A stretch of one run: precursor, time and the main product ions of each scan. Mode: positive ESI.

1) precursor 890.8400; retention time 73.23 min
297.1682 4
534.7667 10
563.7103 27
565.6647 6
566.6149 4
567.7314 6
577.7424 28
579.6758 5
589.6777 20
590.8058 9
591.6675 100
593.6581 5
596.7592 4
603.7981 32
604.6217 7
605.6660 27
606.7930 11
607.8201 8
617.7489 53
619.8392 7
623.0170 5
623.8952 4
632.7102 6
633.7292 8
639.4958 6
830.7782 8
833.8002 5
835.8461 4
838.0884 6
843.1583 6
844.1539 9
854.9454 6
856.1078 26
872.2308 23
873.1257 51
874.0685 84

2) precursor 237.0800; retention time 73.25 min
116.9679 39
134.9784 4
195.0358 100
237.0826 13

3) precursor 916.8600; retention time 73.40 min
312.3488 4
537.7365 5
550.7158 4
561.6321 3
563.6858 22
564.6934 4
565.7097 9
578.9227 3
589.7590 10
591.7834 14
594.9372 4
603.7264 12
615.7507 10
617.7145 47
618.8165 3
629.7517 5
630.7427 14
631.6989 17
632.7977 5
643.7246 19
645.7565 3
646.9350 5
648.8810 13
650.7423 6
657.6899 15
658.7686 15
659.7327 31
660.8275 34
857.1635 6
859.0974 8
881.2675 13
882.0737 15
885.0629 13
898.1866 15
899.0953 75
900.0358 100

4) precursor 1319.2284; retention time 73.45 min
444.2653 18
596.7589 25
680.5505 15
693.7777 7
696.0328 26
708.6038 48
709.9293 85
713.7441 12
732.7571 12
737.0559 21
759.7809 33
805.4167 19
935.3883 39
955.0223 13
963.1350 15
1023.2045 16
1044.3862 16
1055.6079 26
1080.3044 9
1098.1641 24
1120.8087 29
1146.6715 19
1164.1537 41
1232.2343 60
1248.3846 35
1258.4091 30
1260.4219 26
1261.4609 36
1284.5574 48
1301.3997 100
1302.2532 66
1302.8654 23

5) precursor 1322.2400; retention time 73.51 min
666.7259 21
673.2612 11
680.6608 9
683.6872 11
694.8799 48
695.7530 98
709.8081 22
723.1388 9
734.8251 14
735.8112 22
737.9293 27
743.7209 9
763.8904 10
817.8539 8
932.9000 8
941.0630 11
1007.8270 8
1069.1689 32
1093.1647 8
1099.1163 14
1108.1067 16
1111.2350 14
1134.5818 8
1154.2802 11
1164.6851 9
1222.8311 10
1251.4165 21
1262.5714 38
1264.2626 18
1274.6559 8
1278.4019 9
1285.3492 12
1292.0347 22
1293.0900 39
1303.7649 17
1304.6307 100

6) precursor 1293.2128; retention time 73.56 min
342.2805 7
535.0530 7
565.6784 6
606.0448 8
666.7244 15
680.8112 13
681.9167 9
682.7809 14
692.6203 9
694.8127 8
706.8286 26
708.7184 34
735.3284 8
789.4515 11
949.1824 15
1020.0267 10
1039.9142 30
1041.9803 100
1082.2504 14
1084.0195 19
1098.3136 8
1122.7997 12
1139.8611 8
1172.8439 6
1178.8743 10
1206.1113 13
1217.6844 9
1224.4309 6
1230.2712 8
1231.3446 11
1233.5146 17
1238.1830 13
1251.8497 7
1261.3866 7
1274.6267 23
1275.5479 44

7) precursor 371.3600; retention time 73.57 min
147.0859 32
148.0915 37
149.1037 41
150.1838 29
161.1451 34
162.1124 50
163.1358 31
175.1522 25
189.2372 28
190.1945 28
191.1900 23
202.1934 27
203.2312 31
204.2222 58
205.2594 32
206.2263 30
216.2067 52
217.1919 39
219.2387 26
220.2281 30
230.2765 40
231.2632 28
234.2026 45
235.2708 33
243.2979 25
244.2208 100
245.2532 93
258.2583 70
259.2727 58
260.3279 63
274.2982 60
288.3362 38
289.3600 68
315.3786 32
329.0247 63
353.4227 25

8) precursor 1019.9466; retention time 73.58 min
243.2777 3
259.2863 3
287.3427 5
355.4017 5
363.4185 6
369.4412 100
623.8012 4
635.7281 5
637.9595 4
649.8391 20
651.7787 43
655.8665 4
663.8201 15
677.8062 7
689.8104 25
691.8657 7
697.8965 19
703.8611 14
705.9380 3
717.8839 9
723.8927 10
731.8064 23
736.7050 4
737.8633 41
743.9592 17
745.8662 5
757.8817 11
771.9573 5
799.9697 6
812.0095 11
825.9873 4
908.1791 6
964.1510 4
1002.1810 12
1003.2423 5

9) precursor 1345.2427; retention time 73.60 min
440.8010 40
585.7025 19
608.6179 43
680.8090 35
709.8541 38
732.8184 55
734.8673 17
741.9021 24
784.9055 100
821.0989 25
868.9794 20
910.2374 16
992.2731 24
1028.0813 40
1039.3884 37
1091.0939 20
1117.2810 40
1121.1801 57
1171.2625 17
1207.3385 41
1229.4209 31
1234.5453 11
1267.2377 14
1271.9712 58
1281.9573 66
1285.4471 41
1288.0416 12
1303.7539 46
1309.4028 15
1311.9203 32
1313.4691 15
1326.6028 56
1327.5110 97
1328.1730 11
1329.6659 15
1332.8361 29

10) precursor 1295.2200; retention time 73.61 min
614.8376 7
639.6245 9
666.7354 19
692.8041 44
694.7847 32
695.8632 8
708.8521 100
709.9507 9
734.7565 22
787.6162 9
805.6542 7
822.6315 9
903.8368 8
987.0767 7
1040.9320 65
1042.1210 15
1043.0005 91
1044.1217 30
1059.8221 7
1060.9031 7
1064.8854 7
1081.3212 9
1082.9081 15
1084.0012 12
1099.1160 10
1207.5856 10
1233.5870 8
1235.6072 33
1239.6555 6
1240.3501 15
1243.3286 19
1254.3611 10
1259.4924 10
1277.5354 65
1278.2948 17
1279.1807 6

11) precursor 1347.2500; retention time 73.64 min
379.3626 9
462.3759 10
474.4580 10
522.5391 14
561.6849 10
603.6143 13
692.8690 21
708.9077 45
722.9460 18
734.8635 17
736.8536 51
786.9668 16
819.2904 13
868.0195 17
892.7048 10
995.2748 8
1091.1693 9
1093.4366 13
1094.2998 12
1172.2062 9
1240.4094 13
1258.7025 11
1261.5638 14
1262.9448 12
1273.5497 9
1283.9976 9
1285.7504 10
1287.6912 30
1289.7217 13
1296.4774 8
1303.8694 12
1305.4373 9
1314.9102 19
1329.0896 100
1329.7556 52
1331.2832 8

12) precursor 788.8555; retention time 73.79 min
124.9995 3
184.0731 84
185.0766 7
788.8573 100

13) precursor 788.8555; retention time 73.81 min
184.0289 33
186.0870 3
284.3328 4
361.3799 6
402.4189 7
420.4413 22
421.4465 3
517.4518 4
518.6929 4
520.6799 5
532.4576 6
539.7002 3
552.6917 22
603.7435 17
647.9467 3
704.0160 4
719.0009 4
726.9530 3
728.7361 9
729.8514 5
730.7705 8
731.7909 4
742.7744 4
744.9357 3
746.8624 5
752.9696 10
754.0728 13
755.2709 4
756.7344 4
758.9968 3
760.0796 8
761.1267 6
770.8835 100
771.9244 93

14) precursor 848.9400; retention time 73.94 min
296.3313 15
297.3346 10
352.3939 7
353.3973 6
521.5850 3
534.5980 22
535.6006 46
536.6045 13
539.5952 4
562.6292 3
563.6323 7
576.6450 3
577.6479 7
590.6606 30
591.6631 85
592.6666 27
593.6693 3
594.6541 3
595.6586 8
596.6624 3
619.6948 3
829.9294 40
830.9332 20
831.9344 3
848.9438 100

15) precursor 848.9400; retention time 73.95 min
534.8613 9
535.8667 18
590.9261 16
591.9279 38
830.2976 100
831.2988 7

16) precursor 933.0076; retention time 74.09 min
549.4990 6
577.6696 16
579.7075 5
603.6471 10
605.7616 24
606.6895 4
607.6866 9
630.8969 5
631.7417 39
632.8018 7
633.7498 38
634.6735 4
647.9214 3
649.5651 6
659.6386 16
661.6796 12
676.9296 4
873.1047 4
880.1738 13
898.2117 39
915.2013 50
916.0720 100
916.8127 4

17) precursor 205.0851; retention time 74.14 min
116.1476 4
145.9825 9
148.1343 11
149.1764 100
149.9396 5
163.0869 56
164.0439 5
169.1990 4
177.1653 9
188.1856 18

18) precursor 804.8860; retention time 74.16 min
272.2939 10
282.3147 14
296.3302 30
300.3250 100
328.3560 6
356.3869 4
786.8746 9
804.8874 39

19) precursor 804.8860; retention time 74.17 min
272.3071 7
296.3455 14
356.3902 6
548.8035 5
663.6023 6
787.0321 100
787.9865 14

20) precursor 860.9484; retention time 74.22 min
548.8079 4
576.8646 4
590.8315 3
594.9701 4
604.8474 5
842.1128 4
843.1206 43
844.0945 100

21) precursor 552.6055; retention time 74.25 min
296.3309 52
300.3288 6
496.4000 5
534.7141 100
535.6747 40
536.4108 4

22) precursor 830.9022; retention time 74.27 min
463.4516 6
506.7857 3
534.7007 8
562.7784 15
573.7775 4
574.6774 12
578.5106 8
579.4379 8
590.7953 10
688.5923 5
690.2810 4
719.2620 4
733.0397 6
736.8859 3
738.8524 4
746.8802 4
771.0043 7
772.7500 4
773.6571 4
795.0341 8
796.0016 10
803.0906 3
813.0311 100
814.0043 76
822.5616 6

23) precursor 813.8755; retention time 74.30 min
184.1149 11
235.2308 3
295.3121 4
365.4051 7
379.4045 6
421.6585 5
477.5784 6
491.6887 4
505.6056 7
516.7782 3
519.7430 4
533.6747 4
547.7274 9
561.7517 9
575.8407 5
589.7448 8
603.7441 5
617.7694 7
631.8995 5
645.9135 8
659.8979 7
673.9042 6
687.9686 9
701.9857 4
716.0094 4
729.9294 12
739.8922 4
743.8970 5
753.9290 4
755.9677 5
758.0153 6
771.8716 3
777.9697 5
787.0499 6
796.0015 100
797.1255 10

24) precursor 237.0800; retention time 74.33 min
116.9678 37
134.9783 4
195.0357 100
237.0825 12

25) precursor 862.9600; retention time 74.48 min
106.9082 49
109.1000 39
171.1146 40
194.8747 36
230.1324 43
534.5916 60
590.6519 56
796.4512 45
802.8799 65
816.8928 100

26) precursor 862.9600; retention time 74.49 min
563.5536 4
590.8188 5
603.5413 4
624.7708 3
789.0966 4
817.2211 6
844.3352 14
845.2759 50
846.0834 100
846.9753 5

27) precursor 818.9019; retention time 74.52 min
300.3431 5
506.6969 5
534.7716 6
547.6289 4
548.6722 6
562.7635 21
590.8929 4
633.7067 10
663.7076 14
772.5739 6
801.0415 81
802.0042 100

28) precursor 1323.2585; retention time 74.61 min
277.1582 11
576.4935 9
608.0823 25
682.5073 10
693.8715 11
694.8272 94
708.7401 16
720.9679 10
734.7371 22
736.8474 66
762.9923 34
764.9432 19
813.6990 9
898.1697 17
1033.4727 19
1068.6094 17
1070.9766 53
1133.4434 15
1148.4095 9
1151.6210 10
1189.5570 8
1191.5339 9
1207.1971 10
1223.3820 10
1247.8822 18
1263.3339 13
1275.2192 13
1280.0416 12
1286.4078 9
1287.6598 27
1293.0494 23
1293.9827 42
1304.5934 20
1305.6407 100
1306.9010 16
1314.9685 14

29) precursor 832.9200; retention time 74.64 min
272.3288 9
281.1313 3
300.3408 34
328.3619 12
355.1177 8
356.3278 34
412.3955 3
429.2423 4
552.7113 4
579.2614 7
604.7526 3
697.6954 3
772.8409 9
773.8287 5
774.8606 6
787.0262 7
788.4401 4
797.1016 3
798.0635 6
815.0067 100
815.9960 55

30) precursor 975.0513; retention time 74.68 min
603.6158 4
605.7545 4
647.5937 4
673.8032 4
675.8225 5
701.7759 5
789.3966 7
898.9948 5
914.9344 6
915.9921 5
922.2578 18
939.0981 6
940.2545 69
956.5590 13
957.4220 35
958.2002 100

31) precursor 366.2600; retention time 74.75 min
96.0402 41
98.8654 45
268.2997 100
279.9185 53
280.9036 65
280.9224 75
284.2889 41
315.2031 48
347.6547 43
351.9993 43

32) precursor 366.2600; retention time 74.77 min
132.0820 8
175.2153 4
221.0773 4
237.1678 6
250.1859 5
270.1946 3
278.2237 9
279.2423 20
281.1776 3
282.2432 5
296.2967 6
305.0500 7
306.2266 32
307.1835 14
308.8576 19
314.9079 3
322.0744 6
324.1229 11
348.3859 100
349.3699 25

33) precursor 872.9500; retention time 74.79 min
522.8933 3
573.6907 4
575.6648 15
577.7642 7
589.1528 3
590.4925 4
599.8040 5
601.5924 6
603.7695 9
637.0095 13
687.9542 10
774.5885 4
775.2017 7
788.8964 4
812.8749 5
815.0756 5
829.2770 4
831.0109 4
837.0208 7
838.0548 16
842.9757 4
844.0063 3
844.9867 5
855.0859 56
856.0497 100
856.9462 5

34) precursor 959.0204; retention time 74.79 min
95.0850 38
97.1007 40
109.1004 61
111.1169 34
123.1162 53
125.1328 34
139.9353 29
228.9831 29
285.9340 26
292.2516 29
493.8501 33
603.5245 38
649.4822 32
659.5967 100
940.0233 37
940.9525 36

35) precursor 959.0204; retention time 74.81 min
603.7719 3
657.8051 4
659.7634 7
885.2539 4
906.2686 14
923.0114 4
924.1552 100
940.5101 10
941.1882 24
942.1619 42

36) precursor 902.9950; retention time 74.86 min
575.7424 3
577.7258 3
601.7193 5
603.6584 77
604.7031 5
605.7903 4
629.8040 7
647.7253 13
844.6930 4
868.1871 4
884.3606 12
885.2729 34
886.1323 100

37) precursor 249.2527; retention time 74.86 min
118.1225 39
132.1380 100
192.1379 3

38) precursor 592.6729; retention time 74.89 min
575.5323 100

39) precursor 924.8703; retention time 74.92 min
520.8739 5
553.6260 6
569.0334 6
575.7787 5
599.6930 5
601.8022 12
603.6669 9
624.1937 5
625.5844 10
636.7454 6
637.7491 8
640.7352 8
651.6519 24
664.9514 5
665.8890 10
670.7906 9
679.8359 11
725.5583 5
812.8541 7
837.6953 6
851.5363 10
864.9980 18
865.9537 11
866.8605 15
868.1997 8
880.2654 7
881.2917 5
888.7617 12
890.4596 6
894.2943 15
895.1932 6
896.0023 11
906.2195 9
907.2706 100
908.1530 34
916.0461 5

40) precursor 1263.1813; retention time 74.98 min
397.4565 5
447.4549 6
495.4843 12
543.7093 9
571.7224 5
650.6013 7
653.7241 8
685.8431 5
697.1682 5
714.8492 7
751.5164 7
756.7994 4
773.7804 5
782.0264 5
819.0713 6
825.0732 6
886.2271 7
952.0852 6
961.1296 7
986.2198 5
1011.8584 5
1056.7092 4
1096.2904 7
1148.3000 5
1151.4679 5
1179.4679 8
1204.4531 15
1215.5659 5
1216.5416 5
1228.5059 7
1232.6536 14
1234.0837 15
1245.4667 14
1246.5712 54
1247.4821 100
1248.3190 5

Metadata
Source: Homo sapiens
MS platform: LTQ Orbitrap Velos
This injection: time: 0 h; method: lipidomics, positive mode, LTQ Orbitrap Velos, HSS T3 column; treatment: icMERS-CoV infection; material: primary human airway epithelial cells; extract: MPLEx chloroform/methanol, organic phase
Title: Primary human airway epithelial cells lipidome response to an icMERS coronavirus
